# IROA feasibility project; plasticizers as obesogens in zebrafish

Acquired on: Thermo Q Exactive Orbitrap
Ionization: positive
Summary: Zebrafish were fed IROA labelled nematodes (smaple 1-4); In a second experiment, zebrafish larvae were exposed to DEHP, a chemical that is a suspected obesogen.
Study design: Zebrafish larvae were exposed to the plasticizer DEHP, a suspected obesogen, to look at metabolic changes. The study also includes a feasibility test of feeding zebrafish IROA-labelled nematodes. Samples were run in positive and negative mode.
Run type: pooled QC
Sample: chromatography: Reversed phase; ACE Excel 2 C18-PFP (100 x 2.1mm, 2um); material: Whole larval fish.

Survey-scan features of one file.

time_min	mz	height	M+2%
17.03	72.068	5.0e4	-
17.03	190.084	4.9e4	-
17.03	116.037	4.7e4	-
17.03	174.031	3.9e4	-
17.03	233.126	3.3e4	-
17.03	141.079	6.5e4	-
17.03	164.106	3.9e4	-
17.03	152.077	3.9e4	-
17.04	152.082	2.8e5	-
17.04	165.077	1.2e5	-
17.04	106.040	1.2e5	-
17.04	71.060	7.6e4	-
17.04	141.066	7.2e4	-
17.04	91.042	3.4e4	-
17.04	136.050	2.9e5	-
17.04	73.052	2.7e5	-
17.04	81.065	1.4e5	-
17.04	147.067	1.4e5	-
17.04	108.099	1.3e5	-
17.04	100.052	1.2e5	-
17.04	120.068	9.9e4	-
17.04	107.090	7.1e4	-
17.04	214.109	5.6e4	-
17.04	174.152	4.5e4	-
17.04	82.065	3.5e4	-
17.04	137.094	7.8e4	-
17.04	150.090	6.9e4	-
17.04	94.040	5.4e4	-
17.04	119.048	3.6e4	-
17.04	80.045	3.3e4	-
17.05	191.092	2.5e5	-
17.05	159.066	2.4e5	-
17.05	161.094	2.0e5	-
17.05	109.040	1.9e5	-
17.05	194.116	1.1e5	-
17.05	164.094	3.8e4	-
17.05	122.047	2.5e5	-
17.05	112.050	1.2e5	-
17.05	215.116	2.8e5	-
17.05	166.085	1.7e5	-
17.05	173.082	1.6e5	-
17.05	164.101	1.0e5	-
17.06	104.037	1.6e5	-
17.06	106.048	7.6e4	-
17.06	183.064	6.5e4	-
17.06	83.080	5.5e4	-
17.06	200.093	2.3e5	-
17.06	127.069	2.2e5	-
17.06	123.114	5.2e4	-
17.06	221.122	4.9e4	-
17.06	176.166	4.0e4	-
17.06	117.032	3.9e4	-
17.06	216.121	3.9e4	-
17.07	121.075	9.9e4	-
17.07	135.120	3.7e4	-
17.07	175.086	1.9e5	-
17.07	115.050	1.5e5	-
17.07	97.059	4.6e4	-
17.07	190.117	3.5e4	-
17.07	127.050	3.5e4	-
17.07	148.074	2.3e5	-
17.07	180.089	1.3e5	-
17.07	248.113	8.9e4	-
17.08	166.061	1.9e5	-
17.08	225.098	9.5e4	-
17.08	127.063	4.7e4	-
17.08	122.067	1.1e5	-
17.08	139.069	7.6e4	-
17.09	134.060	1.4e5	-
17.09	122.084	7.2e4	-
17.10	93.040	1.8e5	-
17.10	168.089	1.4e5	-
17.10	181.098	4.5e4	-
17.10	94.077	3.8e4	-
17.11	82.042	2.3e5	-
17.11	113.060	5.2e4	-
17.11	123.043	1.5e5	-
17.11	149.035	1.4e5	-
17.11	81.026	1.4e5	-
17.11	107.032	8.3e4	-
17.11	125.034	8.3e4	-
17.11	179.031	5.4e4	-
17.11	94.029	5.1e4	-
17.12	80.037	2.3e5	-
17.12	177.102	1.5e5	-
17.12	148.082	1.5e5	-
17.12	166.108	1.3e5	-
17.12	207.087	1.2e5	-
17.12	149.131	1.5e5	-
17.12	80.033	8.9e4	-
17.13	96.068	3.2e5	-
17.13	97.076	9.7e4	-
17.13	108.036	1.1e5	-
17.13	151.088	8.3e4	-
17.14	109.065	1.8e5	-
17.14	99.051	1.3e5	-
17.14	126.043	3.3e4	-
17.14	135.035	1.8e5	-
17.14	178.108	6.3e4	-
17.14	107.030	5.9e4	-
17.15	95.024	4.1e4	-
17.15	94.076	8.1e4	-
17.15	152.105	3.7e4	-
17.16	80.033	9.5e4	-
17.16	135.121	2.1e5	-
17.16	151.082	4.5e4	-
17.17	175.098	1.5e5	-
17.18	81.026	9.2e4	-
17.18	93.032	3.4e4	-
17.18	107.030	4.1e4	-
17.19	149.128	1.1e5	-
17.19	149.072	2.1e5	-
17.19	95.050	1.4e5	-
17.19	163.089	9.9e4	-
17.19	120.091	4.0e4	-
17.20	149.132	1.2e5	-
17.20	153.077	5.0e4	-
17.21	124.076	1.9e5	-
17.21	81.026	5.1e4	-
17.21	81.065	4.3e4	-
17.21	120.022	3.4e4	-
17.22	137.086	9.7e4	-
17.23	120.021	4.8e4	-
17.23	111.075	3.5e4	-
17.24	85.052	5.1e4	-
17.24	96.056	3.2e4	-
17.25	99.055	1.0e5	-
17.27	135.120	1.8e5	-
17.27	161.134	1.0e5	-
17.27	149.129	7.7e4	-
17.27	123.114	7.5e4	-
17.27	123.072	6.5e4	-
17.28	86.023	1.0e5	-
17.28	85.018	4.5e4	-
17.29	123.117	4.5e4	-
17.31	135.039	1.4e5	-
17.31	161.029	5.7e4	-
17.31	94.048	6.1e4	-
17.32	84.068	2.8e5	-
17.32	70.029	7.4e4	-
17.32	85.018	5.2e4	-
17.32	94.027	5.2e4	-
17.32	135.123	7.2e4	-
17.32	94.029	4.7e4	-
17.34	118.052	5.4e4	-
17.35	85.035	6.1e4	-
17.36	85.020	5.9e4	-
17.37	86.023	2.7e5	-
17.37	70.029	9.0e4	-
17.40	94.077	3.5e4	-
